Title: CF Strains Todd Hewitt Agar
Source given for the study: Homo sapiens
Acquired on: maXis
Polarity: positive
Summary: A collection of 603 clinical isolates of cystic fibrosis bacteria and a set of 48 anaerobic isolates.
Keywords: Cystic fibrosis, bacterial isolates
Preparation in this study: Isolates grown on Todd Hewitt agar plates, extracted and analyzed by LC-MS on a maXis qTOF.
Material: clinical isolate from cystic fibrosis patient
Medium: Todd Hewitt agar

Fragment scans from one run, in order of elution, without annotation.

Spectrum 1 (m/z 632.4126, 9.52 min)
Mass	relative abundance
632.4104	100
630.3992	21
87.0449	19
211.0968	16
460.2632	16
216.1016	15
293.1631	15
357.0668	14
166.1731	14
266.1408	13

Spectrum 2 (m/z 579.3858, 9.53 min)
Mass	relative abundance
579.3871	100
577.3716	39
190.9010	16
200.1204	15
221.9482	15
468.2755	15
133.0691	14
577.5179	13
449.3239	13
212.1001	12

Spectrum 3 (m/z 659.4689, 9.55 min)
Mass	relative abundance
659.4712	100
495.2676	76
551.3265	62
607.4077	25
496.2657	24
521.4595	24
439.1955	23
86.0959	18
111.1253	16
437.1989	16

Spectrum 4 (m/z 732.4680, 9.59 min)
Mass	relative abundance
732.4612	100
591.5350	24
688.4450	21
672.4467	18
592.5380	17
687.4366	16
728.9977	16
560.3359	15
589.5448	15
288.1647	14

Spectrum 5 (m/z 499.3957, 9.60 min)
Mass	relative abundance
499.3967	100
226.9548	27
497.3494	20
241.1097	17
178.8955	17
206.8753	16
427.3014	16
138.1013	14
207.0612	14
218.1972	14

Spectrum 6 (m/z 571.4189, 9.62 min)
Mass	relative abundance
571.4161	100
177.0838	17
346.7825	14
510.3085	13
193.1201	13
110.1072	13
509.3057	12
407.2502	11
347.1865	11
445.4012	9

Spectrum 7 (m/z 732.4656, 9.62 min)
Mass	relative abundance
732.4666	100
730.4450	24
591.5350	22
306.1699	17
687.4442	17
672.4498	15
592.5430	14
260.1672	14
479.4793	11
620.3453	11

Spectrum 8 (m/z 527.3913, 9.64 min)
Mass	relative abundance
527.3923	100
524.3973	9
338.2146	8
413.6781	8
173.1381	7
357.2182	7
513.2045	7
337.9697	7
184.8873	7
222.1099	6

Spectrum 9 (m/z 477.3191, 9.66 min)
Mass	relative abundance
477.3199	100
153.0565	33
365.1941	33
311.2955	28
207.1756	15
312.2919	15
305.1677	13
171.0664	11
151.0558	10
153.0805	10

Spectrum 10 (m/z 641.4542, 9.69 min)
Mass	relative abundance
280.1537	100
477.3193	70
298.1685	43
641.4494	40
262.1438	38
234.1482	33
586.3953	28
639.4319	25
278.1437	24
584.3977	24

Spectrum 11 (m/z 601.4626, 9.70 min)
Mass	relative abundance
601.4618	100
284.8116	21
251.1232	19
177.1132	18
137.1473	17
599.4471	16
379.1065	16
226.9487	15
418.3005	15
489.2314	14

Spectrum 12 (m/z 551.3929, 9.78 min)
Mass	relative abundance
551.3907	100
381.2614	89
363.2505	62
391.2831	42
382.2612	24
414.2633	22
413.2685	18
211.1303	16
236.1285	14
364.2579	12

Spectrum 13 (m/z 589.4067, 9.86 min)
Mass	relative abundance
199.1298	100
413.2674	16
201.1351	16
587.5602	14
331.1159	11
413.3344	11
249.1297	10
163.0159	10
353.3513	10
286.1471	9

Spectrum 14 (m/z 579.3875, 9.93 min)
Mass	relative abundance
579.3858	100
577.3738	14
149.0979	11
576.4348	10
413.2664	9
467.2659	9
283.2624	8
135.1204	8
335.1147	7
409.1808	7

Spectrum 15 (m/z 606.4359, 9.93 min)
Mass	relative abundance
276.1588	100
606.4370	46
322.1653	44
258.1502	42
434.2922	40
364.1781	27
336.1804	24
235.1320	23
193.1188	22
604.4243	21

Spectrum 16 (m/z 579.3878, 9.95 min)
Mass	relative abundance
579.3847	100
577.3777	36
467.2560	19
176.0626	12
211.0969	11
469.2716	10
282.8241	10
537.3105	9
148.0752	9
238.9476	9

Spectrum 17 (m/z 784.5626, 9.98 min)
Mass	relative abundance
186.1210	100
215.1465	45
117.0915	42
175.1363	35
213.1843	32
273.1818	32
200.1149	30
313.2011	27
156.0959	26
233.1730	26

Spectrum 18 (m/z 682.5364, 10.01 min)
Mass	relative abundance
423.2849	100
679.4426	99
353.2055	84
577.4495	84
477.3249	82
680.4415	63
133.0851	58
171.1375	58
478.3199	58
465.3344	57

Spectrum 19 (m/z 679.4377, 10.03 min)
Mass	relative abundance
679.4387	100
677.4202	26
239.0892	25
477.3199	25
551.3288	24
455.1872	22
637.4611	20
237.0748	20
577.4493	19
607.3784	19

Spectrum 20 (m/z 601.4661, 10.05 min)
Mass	relative abundance
601.4669	100
259.1251	38
599.4478	17
429.2620	14
547.4619	13
271.2570	12
158.9878	11
398.3772	10
383.2165	10
365.9617	10

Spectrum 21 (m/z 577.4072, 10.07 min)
Mass	relative abundance
577.4079	100
407.2754	35
363.2526	14
408.2773	12
389.2656	11
364.2633	10
381.2580	8
295.9168	8
378.2747	7
229.1251	7

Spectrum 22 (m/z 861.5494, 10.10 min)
Mass	relative abundance
415.1744	100
471.2359	76
527.3021	67
581.2354	46
731.4149	28
619.2834	26
861.5492	26
416.1803	25
528.3010	24
472.2386	22

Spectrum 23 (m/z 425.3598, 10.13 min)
Mass	relative abundance
425.3603	100
201.0719	6
93.0463	4
257.8905	4
100.0755	4
281.2346	4
255.1142	4
118.0684	4
272.2398	4
263.2300	3

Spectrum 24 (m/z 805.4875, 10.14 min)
Mass	relative abundance
471.2365	100
527.2983	79
415.1763	63
472.2393	26
619.2808	24
581.2378	23
149.0661	21
529.3138	21
620.2832	21
732.4205	20

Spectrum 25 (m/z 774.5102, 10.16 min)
Mass	relative abundance
774.5101	100
772.4926	18
714.4921	12
334.1669	10
715.4915	6
335.1725	6
391.2111	5
602.3817	5
345.1847	5
117.0932	5

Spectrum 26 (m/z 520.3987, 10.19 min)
Mass	relative abundance
250.1441	100
520.4001	99
191.1068	45
278.1372	33
296.1501	26
251.1483	26
232.1304	24
149.0956	22
190.1227	18
408.2745	18

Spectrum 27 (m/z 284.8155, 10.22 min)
Mass	relative abundance
186.0555	100
175.0634	69
146.0613	24
187.0591	23
188.0708	20
220.8837	13
103.0648	13
176.0726	12
160.0828	11
216.1029	11

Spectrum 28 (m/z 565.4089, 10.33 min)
Mass	relative abundance
565.4070	100
381.2607	50
377.2643	35
310.3108	29
378.2760	28
211.1344	23
382.2665	22
282.2824	18
284.8153	15
299.3003	13

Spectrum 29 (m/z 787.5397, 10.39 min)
Mass	relative abundance
787.5443	100
727.5271	39
705.5507	22
786.0236	19
728.5193	17
593.4066	15
785.5076	14
784.7420	12
326.8179	12
729.5221	12

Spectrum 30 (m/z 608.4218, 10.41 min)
Mass	relative abundance
608.4207	100
606.4088	52
310.3083	40
605.4062	38
327.3374	34
282.2806	31
495.2953	28
225.0820	22
197.0726	19
299.3080	18

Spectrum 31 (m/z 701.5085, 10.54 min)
Mass	relative abundance
701.5090	100
698.4667	19
589.3841	18
157.1219	14
645.4442	13
698.9672	13
459.3197	11
699.5128	11
157.1033	11
244.1657	11

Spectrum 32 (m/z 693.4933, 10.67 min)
Mass	relative abundance
693.4916	100
549.4982	41
691.4622	32
353.2286	30
505.3476	24
550.4889	22
506.3600	21
523.3694	19
381.2577	19
507.3502	15

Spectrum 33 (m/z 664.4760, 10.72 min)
Mass	relative abundance
664.4725	100
552.3467	27
524.4721	26
661.4695	25
551.3364	21
662.4919	21
492.3438	19
523.4714	19
380.2059	18
553.3471	16

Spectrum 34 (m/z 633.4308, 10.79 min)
Mass	relative abundance
633.4323	100
521.3051	30
409.1837	27
631.4031	27
524.3367	22
631.4634	16
523.3221	15
578.9382	15
391.1597	14
176.0744	14

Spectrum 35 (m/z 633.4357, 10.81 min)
Mass	relative abundance
633.4339	100
521.3103	40
522.3232	16
631.4072	13
631.5027	10
177.1254	9
172.1511	8
165.0556	8
352.7990	8
416.2867	8

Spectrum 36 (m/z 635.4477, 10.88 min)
Mass	relative abundance
635.4483	100
633.4327	34
521.3038	19
523.3223	17
409.1826	7
524.3242	6
226.9489	5
411.2141	4
632.3971	4
570.3081	3

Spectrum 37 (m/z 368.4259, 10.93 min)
Mass	relative abundance
368.4281	100
135.0071	11
162.0530	10
324.3290	10
186.0571	10
108.0912	10
270.1353	9
325.3315	9
160.9137	9
217.1239	9

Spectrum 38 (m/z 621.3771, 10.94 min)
Mass	relative abundance
313.1807	100
619.3622	97
553.3868	88
619.4469	40
554.4003	32
176.0672	28
619.7865	25
315.1762	24
115.0959	24
619.1202	23

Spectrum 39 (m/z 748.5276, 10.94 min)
Mass	relative abundance
748.5328	100
688.5141	26
666.5306	22
216.9269	17
689.5146	17
553.3925	14
554.4176	14
228.0874	13
311.0006	11
690.5310	11

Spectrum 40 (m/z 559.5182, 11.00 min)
Mass	relative abundance
559.5181	100
516.3208	9
258.1082	7
158.9655	6
273.1169	5
332.3040	5
463.0900	5
469.3181	5
515.3160	5
500.3929	5

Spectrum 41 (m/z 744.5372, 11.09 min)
Mass	relative abundance
744.5344	100
603.5491	19
742.5163	18
128.9461	15
645.3624	15
120.9654	14
391.2938	14
632.4085	14
84.0442	14
170.8462	13

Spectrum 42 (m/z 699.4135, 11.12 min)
Mass	relative abundance
699.4152	100
226.9533	11
695.5247	7
694.4661	6
273.1818	6
601.4382	6
200.1173	5
505.8357	5
338.0533	5
175.0421	5

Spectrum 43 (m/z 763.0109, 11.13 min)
Mass	relative abundance
226.9468	100
157.1258	72
175.1342	62
233.1725	61
760.5060	60
257.1629	50
194.1251	36
502.3944	36
229.1367	35
465.2128	35

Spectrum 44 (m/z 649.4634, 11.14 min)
Mass	relative abundance
649.4615	100
647.4454	47
213.0768	16
537.3380	15
535.3221	10
211.0618	7
425.2166	6
538.3397	6
589.4446	5
590.4558	5

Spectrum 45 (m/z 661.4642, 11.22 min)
Mass	relative abundance
661.4626	100
477.3078	32
495.2625	25
658.5095	19
86.1015	19
510.5488	18
165.1625	18
200.9705	16
549.3371	16
226.9614	16

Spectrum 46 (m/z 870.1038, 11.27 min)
Mass	relative abundance
200.1253	100
87.0453	63
258.1659	59
229.1466	49
203.1308	48
201.1281	34
244.1729	33
140.0710	31
223.0403	30
115.0813	30

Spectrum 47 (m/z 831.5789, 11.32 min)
Mass	relative abundance
829.5660	100
226.9503	53
762.5006	50
831.5783	47
756.9542	46
828.5575	39
491.1591	38
143.0863	38
775.5533	37
279.1186	37

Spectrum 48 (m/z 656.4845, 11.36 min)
Mass	relative abundance
656.4842	100
544.3591	52
546.3727	19
545.3631	15
432.2330	13
226.9533	11
190.1241	8
320.1126	8
649.7480	7
264.1253	7

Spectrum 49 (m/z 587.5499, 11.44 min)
Mass	relative abundance
587.5504	100
226.9573	13
291.9705	10
467.3692	9
90.9777	9
228.1245	8
543.4466	8
409.1547	7
585.8635	7
357.9970	7

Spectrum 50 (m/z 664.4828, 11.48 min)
Mass	relative abundance
664.4830	100
661.4619	83
662.4744	79
523.4655	38
225.0745	35
226.0756	33
226.9532	32
176.0696	25
551.3690	25
662.5384	24

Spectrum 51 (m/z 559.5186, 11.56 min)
Mass	relative abundance
559.5178	100
158.9618	54
337.1581	36
557.4319	34
449.2761	33
242.8506	29
451.3322	28
226.9535	27
256.7395	26
288.9953	26

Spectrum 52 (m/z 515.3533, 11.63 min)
Mass	relative abundance
515.3527	100
176.0666	31
92.1147	19
166.9914	15
175.0358	15
304.9782	15
469.4412	14
512.4606	14
226.9571	14
160.0369	13

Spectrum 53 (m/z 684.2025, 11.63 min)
Mass	relative abundance
429.0872	100
355.0729	60
430.0901	36
684.2086	35
356.0695	27
359.0281	27
335.2191	25
221.0835	22
225.0401	21
319.2927	21

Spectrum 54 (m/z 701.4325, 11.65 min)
Mass	relative abundance
701.4351	100
698.4608	16
698.9466	13
258.2840	12
414.2614	12
538.3379	11
469.4000	10
675.4478	9
339.8844	9
599.0246	9

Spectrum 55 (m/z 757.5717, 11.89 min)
Mass	relative abundance
757.5749	100
646.4547	10
533.3190	9
515.3846	8
223.0785	8
645.5571	7
157.1063	7
632.6216	6
200.1378	6
755.4650	6

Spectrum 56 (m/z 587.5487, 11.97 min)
Mass	relative abundance
587.5465	100
418.2502	30
474.3084	27
216.9252	18
459.3219	16
532.3915	16
226.9584	15
148.9448	15
578.0455	15
80.9497	15

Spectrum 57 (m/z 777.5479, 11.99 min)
Mass	relative abundance
777.5406	100
775.5399	56
267.0881	48
775.6061	24
371.1704	23
216.9222	22
285.0923	22
201.1282	21
134.0154	17
229.8052	16

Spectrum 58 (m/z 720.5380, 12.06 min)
Mass	relative abundance
720.5366	100
608.4196	46
496.2941	30
497.2750	26
267.1726	22
576.5131	21
218.9274	20
260.1616	19
260.0302	18
304.2356	18

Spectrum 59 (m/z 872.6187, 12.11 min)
Mass	relative abundance
872.6242	100
226.9535	34
734.4645	19
430.9122	16
158.9681	15
812.5942	15
597.0222	12
509.9191	12
810.0383	12
87.0451	12

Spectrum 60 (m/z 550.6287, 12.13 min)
Mass	relative abundance
550.6320	100
216.9221	13
548.3286	11
208.9481	11
157.0889	10
214.8425	10
176.0698	9
256.9026	9
402.2122	9
226.9612	9
